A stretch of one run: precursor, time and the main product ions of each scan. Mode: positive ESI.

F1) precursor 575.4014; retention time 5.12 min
m/z,INTENSITY
227.1285,49
261.1109,50
337.1049,100
365.1386,44
369.2326,19
387.2382,41
399.2369,36
415.2294,19
539.3207,31
557.3311,33

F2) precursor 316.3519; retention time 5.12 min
m/z,INTENSITY
105.0335,26
123.1191,10
149.0597,100
150.0626,17
177.0900,15
282.2806,35
283.2788,10
300.2893,44
301.2926,13
314.3178,15

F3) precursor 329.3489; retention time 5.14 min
m/z,INTENSITY
105.0328,20
111.0836,8
149.0590,81
268.1372,8
268.2644,100
269.2664,30
270.2710,10
277.2112,12
279.2274,11
295.2330,12

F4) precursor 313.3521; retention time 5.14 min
m/z,INTENSITY
105.0344,22
106.0389,6
106.0848,8
109.0997,7
149.0591,100
150.0628,15
268.2608,20
269.2678,11
277.2156,10
279.2304,10

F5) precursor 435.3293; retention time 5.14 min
m/z,INTENSITY
107.0856,100
108.0894,64
119.0851,71
120.0892,69
134.0717,44
135.0813,95
257.0877,48
281.1363,68
282.1404,48
415.2153,63

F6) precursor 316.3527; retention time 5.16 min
m/z,INTENSITY
105.0333,13
106.0336,7
106.0868,14
149.0599,100
150.0635,15
236.0925,8
241.1446,7
268.2642,9
279.2310,16
314.3254,14

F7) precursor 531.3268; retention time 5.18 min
m/z,INTENSITY
105.0695,13
107.0864,36
119.0853,100
120.0883,18
133.0643,16
263.1289,23
264.1413,12
310.1943,12
397.2015,12
411.1870,13

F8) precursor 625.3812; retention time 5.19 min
m/z,INTENSITY
109.0643,11
113.0640,7
125.0962,13
310.2357,13
323.1816,7
337.1036,100
338.1075,24
421.1937,8
507.6888,8
623.3722,9

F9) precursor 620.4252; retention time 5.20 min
m/z,INTENSITY
125.0972,21
227.1259,36
228.1335,23
337.1034,67
365.1350,18
397.2222,27
415.2336,100
567.3159,32
585.3248,40
586.3255,21

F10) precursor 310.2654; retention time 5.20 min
m/z,INTENSITY
139.1160,65
161.0927,65
164.0809,60
175.1408,58
290.1899,67
290.6947,60
291.1951,100
292.1962,58
295.2298,70
308.1768,63

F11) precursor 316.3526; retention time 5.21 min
m/z,INTENSITY
105.0340,18
106.0858,7
149.0598,100
150.0622,17
151.0624,4
169.1724,4
237.1137,4
279.2325,11
296.0580,4
314.1598,5

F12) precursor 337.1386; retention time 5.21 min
m/z,INTENSITY
127.1130,16
136.1097,12
151.0660,12
174.0610,13
203.1285,14
218.1539,12
261.1380,12
296.1196,13
319.2228,12
335.2195,100

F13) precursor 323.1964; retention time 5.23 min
m/z,INTENSITY
105.0692,34
107.0488,36
115.0542,37
133.0646,70
147.0821,22
176.0833,100
177.0894,53
185.0966,35
230.1294,29
321.1073,33

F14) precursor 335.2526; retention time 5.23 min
m/z,INTENSITY
105.0307,42
113.9792,46
120.9929,40
121.0979,46
145.0810,46
149.0609,100
150.0650,85
317.2092,44
327.3842,48
333.1961,65

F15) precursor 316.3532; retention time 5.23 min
m/z,INTENSITY
105.0335,45
106.0888,8
149.0597,100
150.0624,17
163.0747,58
279.2296,11
281.2122,17
282.2072,8
300.2947,11
314.3208,9

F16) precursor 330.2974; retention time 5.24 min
m/z,INTENSITY
105.0336,23
106.0366,6
133.1088,6
139.1144,10
149.0591,100
150.0625,8
153.0519,7
190.1140,7
268.2638,7
311.2507,9

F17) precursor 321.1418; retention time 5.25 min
m/z,INTENSITY
133.0655,25
134.0671,29
151.0730,45
161.0587,29
176.0834,100
177.0882,45
185.0974,34
187.0802,32
230.1325,40
263.1418,32

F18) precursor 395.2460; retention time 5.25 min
m/z,INTENSITY
105.0336,31
123.0486,10
177.0912,100
178.0935,13
201.1122,29
251.1001,9
273.1728,10
344.2630,9
353.1471,15
369.1892,10

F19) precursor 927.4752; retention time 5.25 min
m/z,INTENSITY
129.0671,67
181.0984,57
205.0981,100
208.1149,56
305.1902,87
447.2053,63
627.2755,63
923.0071,79
923.4451,57
923.9979,60

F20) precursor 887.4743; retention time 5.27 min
m/z,INTENSITY
112.0495,23
155.0677,22
156.0736,23
385.1398,22
465.8431,19
743.3257,18
866.4001,19
883.4316,100
884.3357,30
884.4572,28

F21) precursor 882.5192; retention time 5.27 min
m/z,INTENSITY
111.0441,35
112.0464,10
155.0704,100
156.0744,14
173.0816,29
217.1077,27
218.1139,11
433.2007,18
865.4079,70
866.4077,20

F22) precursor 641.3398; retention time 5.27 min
m/z,INTENSITY
129.0710,59
131.0880,60
133.1019,43
143.0853,65
199.1472,100
219.1478,54
282.2922,44
401.1892,44
415.2617,44
639.3351,62

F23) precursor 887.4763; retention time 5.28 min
m/z,INTENSITY
155.0721,66
156.0727,77
601.2394,26
671.2845,27
741.3162,23
866.4076,63
867.4104,43
883.4293,100
884.4318,92
885.4318,30

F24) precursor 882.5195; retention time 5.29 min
m/z,INTENSITY
111.0440,19
155.0697,100
156.0756,20
173.0773,29
174.0847,12
217.1053,21
389.1844,17
865.4099,60
866.4091,25
867.4138,13

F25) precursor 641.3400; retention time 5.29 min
m/z,INTENSITY
129.0677,69
131.0842,65
145.0905,55
157.0998,73
199.1453,75
277.2185,92
335.2193,100
469.1099,65
638.3361,67
639.3428,63

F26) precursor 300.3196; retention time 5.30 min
m/z,INTENSITY
163.0715,5
173.1574,4
200.1277,6
252.2635,12
253.2704,5
257.2504,7
264.2686,8
265.2684,7
282.2792,100
283.2819,23

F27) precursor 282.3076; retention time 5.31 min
m/z,INTENSITY
93.0690,60
125.0970,77
131.0888,49
141.0881,51
223.1183,51
227.1366,47
241.1136,53
243.0717,45
252.2655,100
265.2650,49

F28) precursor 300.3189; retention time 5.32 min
m/z,INTENSITY
109.1039,6
111.1213,4
133.0906,4
206.0894,5
252.2677,12
257.2479,7
264.2715,7
265.2574,4
282.2794,100
283.2838,24

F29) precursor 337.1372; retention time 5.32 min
m/z,INTENSITY
134.1017,13
145.0237,11
151.0638,11
161.0645,11
163.1224,11
169.1236,12
181.9658,12
215.0585,12
253.1130,12
335.2168,100

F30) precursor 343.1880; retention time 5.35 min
m/z,INTENSITY
105.0337,60
149.0603,17
150.9847,8
163.0757,100
164.0772,8
227.1295,5
265.0142,15
267.0176,13
283.0224,14
285.0280,6

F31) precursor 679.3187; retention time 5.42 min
m/z,INTENSITY
337.1038,38
338.1093,17
365.1361,100
365.1999,5
366.1398,15
367.1440,3
491.2977,3
677.3807,3

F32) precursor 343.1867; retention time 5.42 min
m/z,INTENSITY
105.0327,58
106.0367,9
123.0838,7
149.0602,10
163.0757,100
164.0777,20
173.1338,6
240.2356,7
309.2039,8
341.2730,6

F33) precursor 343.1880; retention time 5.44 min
m/z,INTENSITY
101.0231,5
105.0339,41
106.0371,11
149.0576,7
163.0753,100
164.0795,23
210.1649,5
234.2387,5
285.0245,5
327.2008,5

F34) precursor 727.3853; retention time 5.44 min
m/z,INTENSITY
145.1019,41
155.0865,38
183.1162,43
197.1296,33
225.1643,48
249.1317,30
285.1862,36
411.2339,100
711.4573,34
725.4567,32

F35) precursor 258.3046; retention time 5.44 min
m/z,INTENSITY
97.1012,72
99.0782,45
105.0341,100
117.0841,47
125.0951,63
126.0974,43
143.1144,45
163.0764,88
239.1633,45
241.2803,45

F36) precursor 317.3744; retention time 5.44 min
m/z,INTENSITY
105.0344,20
106.0385,7
141.1246,5
149.0588,100
150.0623,15
193.1563,6
245.2230,6
263.2347,5
281.2481,4
299.2541,4

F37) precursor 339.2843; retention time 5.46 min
m/z,INTENSITY
337.1054,100

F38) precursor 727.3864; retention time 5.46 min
m/z,INTENSITY
91.0527,46
117.0692,100
133.0992,63
145.0989,54
187.1106,40
211.1433,40
225.1657,48
278.1089,40
337.1218,70
648.3120,76

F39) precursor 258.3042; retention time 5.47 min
m/z,INTENSITY
99.0506,17
119.0824,18
121.1068,17
147.1214,18
163.0752,100
217.1043,20
235.0795,18
240.2673,40
241.1540,21
241.2806,33

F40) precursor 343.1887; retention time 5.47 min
m/z,INTENSITY
105.0327,34
121.8387,4
141.9586,5
163.0765,100
164.0785,13
239.1205,5
256.2365,4
261.0261,4
271.2377,5
327.2511,5

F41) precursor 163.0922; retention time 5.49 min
m/z,INTENSITY
101.9464,6
105.0336,100
106.0376,11
131.0547,7
137.1021,6
143.9935,5
151.0100,5

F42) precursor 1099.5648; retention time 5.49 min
m/z,INTENSITY
185.0946,76
199.1152,73
253.1594,73
477.2704,96
739.3215,100
859.3785,95
860.3779,71
919.3907,84
1018.4490,75
1095.4952,100

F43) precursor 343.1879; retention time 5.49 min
m/z,INTENSITY
105.0329,63
127.0750,5
163.0755,100
164.0802,10
183.1315,7
209.1833,5
237.2548,5
240.2307,9
323.2641,5
326.1086,5

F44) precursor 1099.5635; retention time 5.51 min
m/z,INTENSITY
117.0692,68
143.0854,67
357.2251,73
559.2579,67
619.2972,67
679.2974,82
680.3081,73
739.3322,68
800.3517,80
919.3899,100

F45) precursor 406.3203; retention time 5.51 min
m/z,INTENSITY
171.1030,13
189.1146,19
201.1475,31
227.1268,29
228.1280,12
245.1418,14
246.1429,26
353.7114,12
371.2426,100
372.2433,20

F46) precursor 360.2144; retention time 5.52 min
m/z,INTENSITY
105.0333,40
106.0356,5
119.0869,3
163.0752,100
164.0796,15
179.0593,3
205.1341,3
227.1341,3

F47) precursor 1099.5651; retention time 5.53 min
m/z,INTENSITY
205.1075,63
233.1477,59
417.2360,59
679.3063,100
799.3555,63
859.3735,87
861.3965,60
919.3937,63
920.3959,71
979.4017,78

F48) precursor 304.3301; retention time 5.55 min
m/z,INTENSITY
91.0563,48
147.1141,34
188.1155,36
212.2347,100
225.0918,45
228.1086,39
249.1790,36
257.1952,39
264.1478,36
273.1579,36

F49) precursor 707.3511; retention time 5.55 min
m/z,INTENSITY
146.0838,10
237.0864,9
261.1062,12
363.9554,9
365.1369,100
366.1429,24
453.2324,9
454.2318,10
691.4221,15
705.4127,10

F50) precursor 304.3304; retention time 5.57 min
m/z,INTENSITY
100.0265,32
132.0810,29
151.0808,30
164.9838,29
212.2373,100
217.1013,31
221.1864,33
223.1155,35
223.2017,33
266.2101,27

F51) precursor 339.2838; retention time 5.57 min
m/z,INTENSITY
163.0767,10
189.0903,3
207.0580,4
209.1115,3
301.2190,3
305.1049,3
317.1828,4
337.1036,100
337.2350,5
337.2778,4

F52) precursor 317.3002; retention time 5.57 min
m/z,INTENSITY
105.0339,31
149.0598,100
149.0824,7
150.0625,8
151.1126,6
153.1258,6
179.1773,6
183.1800,6
245.2217,6
263.2345,7

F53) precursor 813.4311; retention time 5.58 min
m/z,INTENSITY
91.0551,61
117.0719,100
136.0867,65
149.0972,86
157.0988,82
169.1006,80
211.1462,69
365.1322,86
573.2772,90
732.3531,78

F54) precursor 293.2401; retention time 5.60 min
m/z,INTENSITY
109.0982,25
151.1122,100
153.1086,22
163.0741,29
223.1325,36
247.2043,31
268.1795,24
275.2014,34
277.2205,36
291.1938,41

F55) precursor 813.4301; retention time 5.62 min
m/z,INTENSITY
129.0699,41
143.0821,40
167.0834,51
181.1031,100
251.1779,60
311.2022,43
513.2430,43
562.7227,44
633.2980,49
778.4609,43

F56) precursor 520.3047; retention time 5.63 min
m/z,INTENSITY
105.0339,20
117.0920,12
121.0986,11
163.0752,100
164.0819,11
184.0738,16
221.1153,16
265.1119,11
503.2301,11
516.5209,12

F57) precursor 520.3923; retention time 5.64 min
m/z,INTENSITY
104.1064,50
117.0919,22
125.0005,36
163.0755,100
184.0728,64
207.0646,17
221.1188,14
222.1310,11
369.1353,14
502.3307,24

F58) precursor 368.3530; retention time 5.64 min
m/z,INTENSITY
105.0307,17
106.0864,32
277.2156,33
307.2644,87
308.2681,35
351.2559,20
361.8946,17
365.1289,15
366.0328,16
366.1404,100

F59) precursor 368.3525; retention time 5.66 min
m/z,INTENSITY
106.0854,22
115.0764,6
123.1191,6
222.1542,6
253.1394,6
307.2629,51
309.2690,8
356.7466,7
365.1384,16
366.1386,100

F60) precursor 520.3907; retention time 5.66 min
m/z,INTENSITY
104.1077,51
105.0325,20
117.0928,35
124.9996,40
163.0748,100
184.0727,42
265.1114,18
417.2370,18
442.3315,15
502.3241,21

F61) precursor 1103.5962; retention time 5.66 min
m/z,INTENSITY
155.0767,38
219.1065,42
282.8402,43
801.3532,52
1043.4832,49
1099.4634,72
1099.5837,51
1100.4598,65
1100.5306,100
1101.4843,66

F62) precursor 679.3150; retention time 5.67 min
m/z,INTENSITY
211.0304,4
325.1971,4
337.1053,45
338.1070,12
351.1226,8
365.1358,100
366.1403,28
367.1415,4
634.9988,3
677.3755,6

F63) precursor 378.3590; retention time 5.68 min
m/z,INTENSITY
145.1225,100
146.1260,14
217.1797,11
279.1144,4
289.2394,6
335.2043,4
341.2263,5
348.2066,5
361.2961,6
363.2918,5

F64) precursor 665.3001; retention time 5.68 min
m/z,INTENSITY
138.0044,9
177.1146,9
219.1214,14
303.6911,9
333.2116,12
337.1016,52
338.1062,13
351.1202,100
352.1226,42
365.1330,13

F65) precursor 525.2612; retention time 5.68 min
m/z,INTENSITY
153.0869,58
189.0164,63
193.1232,58
221.1154,60
270.2901,60
297.2500,58
305.0912,58
471.3365,86
491.3771,60
508.3702,100

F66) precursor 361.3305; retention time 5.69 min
m/z,INTENSITY
105.0337,23
106.0369,9
145.1232,5
149.0617,3
163.0753,100
164.0778,18
221.1154,4
264.1057,4
331.1906,4
359.2823,4

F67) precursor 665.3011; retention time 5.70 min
m/z,INTENSITY
230.1459,5
337.1048,62
338.1084,45
339.1131,5
351.1207,100
352.1223,26
365.1297,8
645.3870,6
663.3292,8
663.3714,5

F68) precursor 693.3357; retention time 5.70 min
m/z,INTENSITY
183.0938,6
227.1247,6
351.1186,64
352.1226,24
365.1360,100
366.1372,32
367.1393,17
502.2253,7
650.7469,6
691.3666,11

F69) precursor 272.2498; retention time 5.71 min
m/z,INTENSITY
90.0555,55
92.0571,10
95.0849,26
109.1016,35
113.1381,9
123.1152,12
183.1743,100
184.1792,8
237.2240,8
254.2090,24

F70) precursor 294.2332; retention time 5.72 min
m/z,INTENSITY
112.0376,43
182.0514,45
209.1188,50
211.0478,41
219.1788,66
235.1707,43
250.2187,45
274.1674,43
275.1963,100
277.2200,90

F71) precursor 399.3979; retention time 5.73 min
m/z,INTENSITY
296.2952,100
297.2971,23

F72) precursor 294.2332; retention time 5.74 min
m/z,INTENSITY
99.0426,59
112.0355,100
175.1454,93
223.1688,80
224.1649,63
235.2073,59
275.2000,90
277.2192,85
279.2325,95
292.1101,61

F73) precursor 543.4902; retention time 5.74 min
m/z,INTENSITY
109.1017,6
224.9246,7
250.0709,7
272.2224,100
273.2227,18
279.2340,11
464.2653,7
467.2560,7
473.1882,7
498.4938,7

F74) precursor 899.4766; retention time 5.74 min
m/z,INTENSITY
117.0665,45
129.0705,97
181.0980,64
193.0984,65
197.1288,45
337.2169,45
419.2030,43
479.2418,100
600.2911,57
818.3961,65

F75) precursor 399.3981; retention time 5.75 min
m/z,INTENSITY
296.2950,100
297.2977,17
298.3043,4

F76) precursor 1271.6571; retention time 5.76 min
m/z,INTENSITY
971.4241,74
972.4152,47
1031.4600,44
1091.4644,66
1092.4762,46
1151.4902,100
1152.4913,60
1211.5140,68
1212.4977,71
1267.5813,74

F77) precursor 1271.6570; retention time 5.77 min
m/z,INTENSITY
792.3514,79
911.4042,73
912.3975,55
972.4294,69
1031.4415,70
1032.4501,83
1091.4724,100
1092.4819,64
1151.4994,64
1212.5162,64

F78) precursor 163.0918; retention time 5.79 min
m/z,INTENSITY
105.0335,100
106.0366,14
156.9180,3

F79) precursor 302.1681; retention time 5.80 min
m/z,INTENSITY
105.0340,40
106.0355,4
119.0891,3
163.0754,100
164.0788,18
167.1092,3
184.1768,3
216.1238,4

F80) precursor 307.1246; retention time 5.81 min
m/z,INTENSITY
106.0418,19
149.0981,19
153.0889,18
163.0157,18
163.0749,100
165.0935,16
179.1107,16
235.1648,18
273.1841,22
291.1979,71

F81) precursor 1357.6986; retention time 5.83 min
m/z,INTENSITY
247.1493,40
877.4084,44
1117.5070,50
1177.5100,44
1178.4889,59
1237.5135,60
1297.5428,100
1298.5447,92
1299.5537,59
1353.6270,52

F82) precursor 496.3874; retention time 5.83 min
m/z,INTENSITY
104.1062,85
124.9968,61
160.9937,23
184.0731,100
185.0750,44
191.1379,27
223.1463,25
274.1411,23
471.2614,30
478.3265,43

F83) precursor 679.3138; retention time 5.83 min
m/z,INTENSITY
139.0795,3
337.1052,57
338.1059,14
365.1348,100
366.1403,14
407.2024,4
447.2249,3
469.7229,3
501.7084,3
677.4517,4

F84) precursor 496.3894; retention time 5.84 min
m/z,INTENSITY
98.9852,22
104.1058,65
124.9999,45
157.0849,12
166.0607,28
184.0730,100
315.6595,13
419.2538,12
478.3312,40
493.2829,14

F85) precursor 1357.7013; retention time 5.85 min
m/z,INTENSITY
246.1376,26
997.4471,32
1057.4386,27
1177.4902,30
1178.5006,27
1237.5175,58
1238.5388,42
1297.5441,100
1298.5576,36
1353.6056,33

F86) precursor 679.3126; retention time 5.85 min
m/z,INTENSITY
107.0884,3
128.0855,4
179.1099,4
337.1054,50
338.1094,17
339.1059,4
365.1357,100
366.1360,22
491.1478,4

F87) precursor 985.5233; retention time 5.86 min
m/z,INTENSITY
155.0860,84
208.1205,68
303.2096,57
315.2073,64
365.2305,98
565.2795,88
625.3028,70
685.3196,93
806.3472,100
982.4817,57

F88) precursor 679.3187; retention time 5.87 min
m/z,INTENSITY
105.0734,4
283.1478,4
337.1053,58
338.1068,6
365.1357,100
366.1369,23
367.1349,5
426.7324,4
580.7438,4
677.3597,4

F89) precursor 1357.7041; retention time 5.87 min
m/z,INTENSITY
259.1499,58
1057.4501,56
1118.4722,50
1177.5159,88
1237.5233,100
1238.5181,56
1297.5428,50
1298.5392,97
1299.5441,59
1353.6141,67

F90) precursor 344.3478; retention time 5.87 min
m/z,INTENSITY
105.0333,36
133.1013,6
163.0755,100
164.0789,10
214.1059,7
221.1122,6
225.1452,5
237.0035,5
283.2579,15
324.0888,6

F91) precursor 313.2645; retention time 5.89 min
m/z,INTENSITY
105.0335,33
106.0893,6
109.1005,9
120.8332,6
149.0587,100
150.0621,9
255.2471,10
275.0192,6
279.2299,18
311.1853,7

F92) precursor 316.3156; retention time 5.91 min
m/z,INTENSITY
88.0742,4
105.0325,25
106.0864,100
107.0883,11
149.0598,56
150.0610,7
255.2307,33
256.2348,10
298.2718,9
314.2381,5

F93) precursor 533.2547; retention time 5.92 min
m/z,INTENSITY
105.0330,22
163.0752,10
362.1277,100
363.1300,14
503.1378,25
504.1410,8

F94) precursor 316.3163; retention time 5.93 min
m/z,INTENSITY
105.0336,35
106.0876,16
115.9596,7
125.0947,7
149.0591,100
150.0624,26
183.1717,7
225.1840,7
255.2312,15
314.3326,8

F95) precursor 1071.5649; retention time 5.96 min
m/z,INTENSITY
143.0859,55
329.2245,100
531.2766,54
711.3420,59
771.3642,94
772.3667,68
831.3646,56
831.4021,56
990.4460,54
1067.5118,97

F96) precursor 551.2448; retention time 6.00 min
m/z,INTENSITY
105.0343,32
106.0326,4
149.0602,100
150.0642,25
193.0852,56
194.0871,10
341.1006,15
342.1040,6
530.3011,3

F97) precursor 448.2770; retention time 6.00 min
m/z,INTENSITY
105.0336,41
106.0360,8
149.0616,23
150.0634,15
163.0751,100
164.0778,14
165.0808,8
168.9968,6
249.1977,6
288.1513,7

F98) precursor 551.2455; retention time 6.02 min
m/z,INTENSITY
105.0328,41
130.9682,8
138.0978,7
149.0595,100
150.0639,11
163.0762,15
193.0851,42
338.1043,7
341.0985,18
527.9929,8

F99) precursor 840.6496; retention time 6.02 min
m/z,INTENSITY
105.0694,79
121.0623,66
133.0874,66
147.0813,79
221.1123,66
234.1912,100
309.2039,66
373.0767,71
823.5344,82
836.5241,68

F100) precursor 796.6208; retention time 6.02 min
m/z,INTENSITY
121.0636,49
211.1749,33
233.1917,100
255.1796,33
271.1536,54
352.0755,32
555.2439,33
628.7118,38
779.5114,91
780.5215,68

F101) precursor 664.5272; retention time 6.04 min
m/z,INTENSITY
133.1018,45
147.0808,43
190.1248,32
233.1912,73
323.2510,39
341.2039,32
365.1365,100
366.1407,37
647.4376,90
648.4396,52

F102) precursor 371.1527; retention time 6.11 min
m/z,INTENSITY
105.0339,73
106.0370,11
163.0747,100
164.0776,18
253.0152,8
293.0280,7
295.0527,7
310.0969,9
368.1557,7
369.1457,8

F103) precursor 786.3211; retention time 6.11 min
m/z,INTENSITY
105.0341,32
163.0777,30
164.0820,11
365.1366,13
399.1140,11
444.0956,100
445.0955,17
462.1075,62
463.1086,16
464.1018,11

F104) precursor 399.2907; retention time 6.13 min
m/z,INTENSITY
98.9832,9
101.0950,12
105.0338,11
163.0770,38
199.0732,100
200.0787,12
243.0976,15
255.1456,10
299.1628,91
300.1626,28

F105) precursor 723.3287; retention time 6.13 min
m/z,INTENSITY
381.1107,100
382.1146,22
383.1117,19
384.1081,3

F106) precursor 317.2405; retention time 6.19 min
m/z,INTENSITY
105.0333,77
106.0342,20
107.0893,10
149.0592,100
150.0607,21
155.1076,9
163.1526,14
189.1611,11
207.1353,9
207.1707,11

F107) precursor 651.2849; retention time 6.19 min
m/z,INTENSITY
163.0724,14
208.1377,7
295.2255,9
334.1668,10
335.1687,9
337.1037,100
337.2037,10
338.1084,42
352.1860,7
365.1383,12

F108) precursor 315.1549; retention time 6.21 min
m/z,INTENSITY
91.0529,11
105.0333,34
107.0802,6
135.1211,6
149.0210,7
149.0600,100
150.0642,19
165.1267,11
245.2326,10
313.2127,7

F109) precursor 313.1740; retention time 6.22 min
m/z,INTENSITY
91.0532,9
105.0326,30
149.0236,23
149.0597,100
150.0300,6
150.0634,6
245.2239,6
263.2403,9
277.2143,7
298.1107,5

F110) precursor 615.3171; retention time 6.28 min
m/z,INTENSITY
149.0221,4
175.0935,3
221.1339,4
227.2005,36
228.2029,9
301.1397,4
337.1038,100
338.1071,23
597.4116,9
598.4230,3

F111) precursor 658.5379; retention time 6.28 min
m/z,INTENSITY
133.0829,16
227.2021,100
228.2048,21
235.0631,17
253.0725,19
365.1381,22
381.1100,20
398.1143,34
641.4387,59
656.4975,19

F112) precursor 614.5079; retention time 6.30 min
m/z,INTENSITY
133.0858,4
145.1025,5
227.2002,31
271.2212,5
337.1051,100
337.2316,6
338.1090,36
595.3901,6
596.3787,4
597.4224,5

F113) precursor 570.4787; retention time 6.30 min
m/z,INTENSITY
133.0846,7
149.0219,31
150.0268,6
177.1118,13
227.2014,100
228.2061,14
229.2058,7
279.1571,15
301.1449,7
553.3940,28

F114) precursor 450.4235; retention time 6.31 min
m/z,INTENSITY
145.1226,100
146.1254,16
217.1817,11
218.1846,4
227.2024,3
289.2401,5
362.3056,3
433.3518,11
434.3599,3
447.3046,3

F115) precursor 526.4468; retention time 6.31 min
m/z,INTENSITY
227.2002,100
228.2025,16
265.1567,7
272.2088,7
365.1345,7
408.2459,7
411.2684,7
503.8570,6
509.3650,32
510.3690,8

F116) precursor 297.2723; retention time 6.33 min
m/z,INTENSITY
95.0842,19
109.1008,19
123.1159,23
127.1123,47
169.1225,100
170.1248,19
177.1666,15
261.2209,24
279.2314,67
280.2361,26

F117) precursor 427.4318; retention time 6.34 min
m/z,INTENSITY
173.0868,6
201.0316,6
275.2219,6
324.2477,6
324.3258,100
325.3268,40
329.1710,7
338.1958,6
349.9970,6
371.2396,6

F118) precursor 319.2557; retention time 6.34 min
m/z,INTENSITY
168.9761,100
197.0122,92
206.2005,80
222.8630,76
236.1780,92
259.1597,76
275.1856,96
287.1970,92
317.1776,92
317.2581,84

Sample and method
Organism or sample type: Homo sapiens
Instrument: maXis
Preparation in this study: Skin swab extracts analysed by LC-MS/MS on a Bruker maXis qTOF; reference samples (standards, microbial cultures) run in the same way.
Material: skin swab
Dataset: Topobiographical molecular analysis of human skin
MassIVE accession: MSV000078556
